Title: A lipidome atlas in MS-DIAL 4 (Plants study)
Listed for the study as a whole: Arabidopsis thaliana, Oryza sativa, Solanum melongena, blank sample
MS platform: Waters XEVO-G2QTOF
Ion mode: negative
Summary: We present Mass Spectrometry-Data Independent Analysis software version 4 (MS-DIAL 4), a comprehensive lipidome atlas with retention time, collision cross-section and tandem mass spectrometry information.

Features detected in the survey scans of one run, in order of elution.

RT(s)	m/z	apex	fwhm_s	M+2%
406	670.454	2.7e2	2	-
406	320.717	2.6e2	3	-
406	1059.807	4.4e2	2	-
406	894.699	3.1e2	3	-
406	914.708	3.2e2	2	-
406	255.822	3.0e2	2	-
406	134.037	2.6e2	2	-
406	1043.753	4.9e2	3	-
406	110.035	3.3e2	2	-
407	1075.763	6.6e2	4	-
407	199.801	2.7e2	3	-
407	1010.777	4.1e2	4	-
407	187.942	4.0e2	4	-
407	621.575	3.7e2	2	-
407	627.554	4.8e2	4	-
407	197.808	4.5e2	3	-
407	849.608	6.1e2	4	-
407	1443.943	5.5e2	3	-
407	1086.790	5.1e2	7	-
407	125.033	4.3e2	2	-
407	127.050	2.5e2	3	-
408	1105.751	4.3e2	5	-
408	870.613	4.1e2	2	-
408	1107.715	2.9e2	2	-
408	144.925	4.2e2	3	-
408	123.056	3.3e2	3	-
408	134.034	2.5e2	3	-
408	951.520	4.5e2	2	-
408	621.586	3.0e2	3	-
408	1447.956	5.8e2	3	-
408	122.035	3.6e2	3	-
408	116.928	3.2e2	3	-
409	670.455	3.8e2	4	-
409	199.805	3.0e2	3	-
409	107.025	2.6e2	1	-
409	1086.807	5.3e2	3	-
409	142.880	2.7e2	2	-
409	672.470	3.9e2	3	-
409	137.032	3.5e2	3	-
409	136.051	3.2e2	4	-
409	694.459	2.8e2	3	-
409	697.482	4.9e2	2	-
409	201.956	2.6e2	3	-
410	1467.938	4.2e2	4	-
410	159.974	3.9e2	2	-
410	195.811	5.0e2	7	-
410	258.905	2.4e2	4	-
411	870.631	4.0e2	1	-
411	257.817	3.2e2	6	-
411	1448.959	3.6e2	6	-
411	144.921	3.6e2	7	-
411	130.041	2.4e2	4	-
411	697.474	5.0e2	2	-
411	951.519	3.0e2	7	-
411	123.052	2.7e2	2	-
411	1444.970	3.4e2	4	-
411	673.481	3.1e2	8	-
412	142.883	3.5e2	5	-
412	1101.772	3.3e2	2	-
412	693.446	6.3e2	4	-
412	1103.778	4.9e2	2	-
412	1131.769	2.6e2	5	-
412	196.884	2.5e2	2	-
412	1103.756	2.4e2	5	-
413	144.880	5.5e2	9	-
413	102.933	4.1e2	3	-
413	125.035	3.2e2	6	-
413	1102.787	2.8e2	4	-
413	1132.749	2.5e2	2	-
413	1069.770	4.6e2	5	-
413	938.540	3.6e2	3	-
413	1087.742	2.9e2	2	-
413	136.052	3.8e2	8	-
413	137.008	2.8e2	2	-
415	1059.823	4.9e2	4	-
415	640.322	4.0e2	3	96
415	1060.809	2.9e2	4	-
415	1079.782	2.6e2	7	-
415	134.895	2.5e2	7	-
416	515.460	6.6e2	4	-
416	1051.758	6.4e2	5	-
416	696.622	4.6e2	5	-
417	937.531	6.0e2	4	-
417	1078.760	3.7e2	4	-
417	547.469	3.0e2	4	-
418	195.811	6.2e2	9	-
418	144.923	3.2e2	5	-
418	199.808	3.6e2	3	-
418	137.011	3.2e2	10	-
419	1053.761	2.8e2	2	-
419	1175.765	2.6e2	2	-
419	142.880	5.5e2	2	-
419	134.035	3.5e2	4	-
419	144.885	2.9e2	1	-
419	201.959	2.4e2	3	-
420	106.040	4.5e2	2	-
420	162.893	2.5e2	3	-
420	101.930	3.8e2	2	-
420	148.053	2.9e2	8	-
420	939.545	3.0e2	7	-
